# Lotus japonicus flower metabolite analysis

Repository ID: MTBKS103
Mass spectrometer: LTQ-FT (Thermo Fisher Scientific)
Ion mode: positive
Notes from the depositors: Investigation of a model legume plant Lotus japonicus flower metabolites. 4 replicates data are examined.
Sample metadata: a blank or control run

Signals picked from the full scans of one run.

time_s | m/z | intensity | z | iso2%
2051 | 324.205 | 4.2e3 | - | -
2057 | 324.208 | 6.7e3 | - | -
2059 | 301.206 | 2.1e3 | - | -
2060 | 253.220 | 4.5e3 | - | -
2068 | 283.174 | 3.6e3 | - | -
2073 | 256.174 | 1.7e4 | - | -
2077 | 306.264 | 2.8e3 | - | -
2078 | 240.181 | 2.0e4 | - | -
2082 | 294.259 | 2.7e3 | - | -
2085 | 285.209 | 4.0e3 | - | -
2085 | 280.248 | 1.7e3 | - | -
2088 | 324.207 | 3.6e3 | - | -
2090 | 329.237 | 2.9e3 | - | -
2093 | 652.412 | 2.4e3 | - | -
2094 | 283.174 | 3.8e3 | - | -
2096 | 287.057 | 3.6e3 | - | -
2096 | 327.201 | 1.7e3 | - | -
2101 | 240.182 | 2.0e4 | - | -
2107 | 285.210 | 4.3e3 | - | -
2111 | 207.161 | 3.6e4 | - | -
2118 | 240.179 | 1.9e4 | - | -
2118 | 250.209 | 1.1e4 | - | -
2124 | 283.175 | 1.7e3 | - | -
2126 | 324.207 | 1.8e3 | - | -
2128 | 329.235 | 2.9e3 | - | -
2130 | 271.188 | 1.9e4 | - | -
2131 | 392.288 | 2.2e3 | - | -
2133 | 224.186 | 5.7e3 | - | -
2134 | 271.189 | 1.9e4 | - | -
2138 | 271.187 | 1.9e4 | - | -
2139 | 250.208 | 1.2e4 | - | -
2139 | 285.211 | 4.8e3 | - | -
2140 | 294.259 | 2.5e3 | - | -
2143 | 240.182 | 2.2e4 | - | -
2148 | 271.187 | 1.7e4 | - | -
2148 | 392.288 | 2.0e3 | - | -
2151 | 240.179 | 2.6e4 | - | -
2153 | 249.202 | 1.7e3 | - | -
2153 | 283.175 | 4.1e3 | - | -
2158 | 240.182 | 1.9e4 | - | -
